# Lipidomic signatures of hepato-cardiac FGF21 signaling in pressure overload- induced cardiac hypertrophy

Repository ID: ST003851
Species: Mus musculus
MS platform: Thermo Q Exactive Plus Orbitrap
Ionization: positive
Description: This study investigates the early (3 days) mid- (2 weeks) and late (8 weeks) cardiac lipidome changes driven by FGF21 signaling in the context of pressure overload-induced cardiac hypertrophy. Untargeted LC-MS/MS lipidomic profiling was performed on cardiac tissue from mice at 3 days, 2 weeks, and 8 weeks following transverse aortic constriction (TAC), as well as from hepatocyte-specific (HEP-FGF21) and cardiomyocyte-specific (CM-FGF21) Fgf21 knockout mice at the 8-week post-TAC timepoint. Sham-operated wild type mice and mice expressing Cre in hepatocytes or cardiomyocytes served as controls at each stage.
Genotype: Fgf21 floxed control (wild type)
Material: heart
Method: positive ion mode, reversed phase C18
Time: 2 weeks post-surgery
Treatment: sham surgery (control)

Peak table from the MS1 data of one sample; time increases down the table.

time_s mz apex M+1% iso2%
840 804.7046 3.9e5 - -
840 685.4360 1.1e5 - -
840 757.6388 7.6e4 - -
840 640.6625 7.4e4 - -
841 841.7148 5.5e5 43 -
841 761.6256 2.1e5 - -
841 724.5341 1.6e5 - -
841 180.1017 1.1e5 - -
842 905.6673 7.6e4 - -
842 617.4671 6.7e4 - -
842 792.6066 6.6e4 - -
843 786.6395 1.6e6 56 -
843 184.0732 7.2e5 - -
843 785.6198 6.8e5 - -
843 828.6844 4.6e5 - -
843 666.6030 3.6e5 51 -
843 640.5877 3.1e5 41 -
843 873.7526 2.5e5 - -
843 853.6548 2.3e5 45 -
843 582.5931 1.3e5 - -
843 597.6125 9.3e4 - -
843 339.2887 8.8e4 - -
843 746.6416 8.2e4 - -
845 844.6783 1.6e6 51 14
845 818.6637 1.1e6 48 -
845 876.6467 5.1e5 - -
845 473.2646 1.9e5 - -
845 784.6224 1.8e5 - -
845 922.6596 1.6e5 63 -
845 838.1820 1.5e5 - -
845 540.5350 1.5e5 - -
845 866.6609 9.7e4 - -
845 162.1276 8.2e4 - -
845 840.6453 8.0e4 - -
846 550.6285 4.4e5 39 -
846 580.6027 3.5e5 - -
846 575.5037 2.2e5 - -
846 676.6716 1.8e5 - -
848 749.7498 1.6e6 50 13
848 670.6110 1.4e6 45 11
848 706.6824 1.3e6 44 -
848 707.7028 6.9e5 49 -
848 692.6668 6.4e5 - -
848 894.6947 2.5e5 61 -
848 772.2739 2.3e5 - -
848 874.6533 1.1e5 69 -
848 408.2590 6.8e4 - -
848 304.2115 6.6e4 - -
849 654.6394 4.1e5 41 -
849 406.2434 7.5e4 - -
849 355.2837 7.2e4 - -
849 360.2744 7.1e4 - -
851 812.6982 1.5e6 50 -
851 834.6790 8.2e5 - -
851 828.6480 2.6e5 50 -
851 1054.7831 1.3e5 - -
851 728.6038 1.1e5 - -
851 651.5350 9.3e4 - -
851 785.6704 7.9e4 - -
852 802.6329 5.7e5 48 -
852 824.6143 1.1e5 - -
853 852.6481 7.0e5 56 -
853 878.6637 1.3e5 - -
853 896.7117 8.0e4 - -
854 757.7222 2.6e5 - -
854 874.6297 1.4e5 - -
855 870.6954 1.4e6 57 15
855 670.6121 1.2e6 42 -
855 735.7346 1.1e6 48 -
855 749.7503 9.2e5 - -
855 706.6829 8.8e5 - -
855 692.6673 5.1e5 - -
855 707.7033 3.8e5 - -
855 892.6774 1.5e5 49 -
855 836.6543 6.6e4 - -
856 818.7208 4.2e5 25 -
856 764.5252 9.2e4 - -
857 269.2263 7.1e5 20 -
857 838.6172 2.1e5 - -
857 656.5830 1.1e5 - -
858 828.6494 4.2e5 57 -
858 906.2607 2.4e5 - -
858 850.6308 1.0e5 - -
858 252.2280 9.0e4 - -
858 1074.7901 7.5e4 - -
859 651.6506 1.8e5 - -
860 851.6986 3.2e5 50 -
860 882.7095 2.9e5 58 -
860 868.6943 2.3e5 56 -
860 846.6384 2.0e5 58 -
860 832.6797 1.9e5 55 -
860 793.6137 1.2e5 - -
861 624.6300 6.0e5 41 -
861 768.6721 7.4e4 - -
862 225.2091 4.8e5 14 -
862 858.6952 1.8e5 61 -
862 748.5428 8.3e4 - -
862 241.2217 7.2e4 - -
863 662.6451 4.7e5 49 -
863 1033.7448 2.5e5 66 -
863 239.2246 2.1e5 - -
863 644.6343 2.1e5 51 -
863 575.5038 8.7e4 - -
864 668.6557 8.3e5 45 -
864 577.5194 6.1e5 34 -
864 1028.7895 3.8e5 68 84
864 826.7134 1.2e5 62 -
864 370.2583 9.5e4 - -
864 684.6291 7.1e4 - -
865 694.6825 9.9e5 40 -
865 680.6667 5.1e5 - -
865 1117.8882 2.0e5 - -
865 430.3160 1.2e5 - -
865 384.2742 8.6e4 - -
865 169.1335 7.3e4 - -
865 235.1690 7.1e4 - -
867 795.6292 1.4e6 52 -
867 835.5996 1.2e6 - -
867 812.6569 1.0e6 - -
867 841.6802 9.2e5 - -
867 625.6320 3.2e5 - -
867 406.2796 3.2e5 - -
867 778.5900 3.1e5 - -
867 651.5346 2.4e5 - -
867 360.2379 2.0e5 - -
867 603.5345 1.9e5 - -
867 362.2531 1.8e5 - -
867 394.2796 1.6e5 - -
867 450.3061 1.5e5 - -
867 504.3531 1.4e5 - -
867 458.3111 1.4e5 - -
867 222.1486 1.4e5 - -
867 428.3005 1.4e5 - -
867 430.2797 1.3e5 - -
867 196.1330 1.3e5 - -
867 474.3060 1.3e5 - -
867 830.6998 1.2e5 - -
867 416.2639 1.2e5 - -
867 506.3324 1.1e5 - -
867 356.2428 1.0e5 - -
867 342.2269 1.0e5 - -
867 458.3475 9.9e4 - -
867 804.6851 9.8e4 - -
867 472.3269 9.7e4 - -
867 272.2580 8.6e4 - -
867 476.2853 8.5e4 - -
867 198.1487 8.3e4 - -
867 508.3482 8.2e4 - -
867 227.1275 8.1e4 - -
867 516.3531 8.0e4 - -
867 546.3638 7.8e4 - -
867 562.4035 7.5e4 - -
867 374.2169 7.4e4 - -
867 352.3053 7.3e4 - -
867 184.1695 7.0e4 - -
867 530.3691 6.9e4 - -
867 494.3322 6.7e4 - -
869 515.4240 2.7e5 42 -
869 529.4401 1.2e5 53 -
869 884.7107 9.3e4 - -
870 376.2325 1.5e5 - -
870 486.3430 6.9e4 - -
871 695.5039 5.6e5 48 10
871 647.5588 4.0e5 - -
871 642.6038 2.6e5 - -
871 607.5666 2.3e5 - -
871 668.6189 8.1e4 - -
871 244.1905 7.3e4 - -
872 694.6351 1.5e5 - -
872 372.2376 7.9e4 - -
873 227.2061 1.7e5 - -
873 854.7443 7.8e4 - -
874 795.6292 9.6e5 58 -
874 211.1935 4.3e5 11 33
874 238.2124 8.5e4 - -
875 348.2376 1.4e5 - -
875 376.2689 1.4e5 - -
875 400.2689 1.0e5 - -
875 803.5952 8.9e4 - -
875 799.6434 4.8e5 27 -
875 638.6452 2.6e5 - -
875 781.6136 8.4e4 - -
875 315.2313 6.6e4 - -
876 608.6345 3.7e5 - -
876 374.2897 6.8e4 - -
877 380.2639 7.4e4 - -
879 828.6498 1.6e6 - -
879 830.6627 1.2e6 51 -
879 846.6947 8.5e5 49 12
879 1495.9625 6.6e5 69 -
879 843.7314 5.2e5 48 -
879 673.6294 2.0e5 - -
879 282.2786 1.6e5 - -
879 682.6707 1.5e5 - -
879 956.8281 1.3e5 - -
879 434.2746 1.2e5 - -
879 912.7076 1.2e5 - -
879 1486.9745 1.2e5 77 -
879 764.5234 1.1e5 - -
879 840.7281 1.1e5 - -
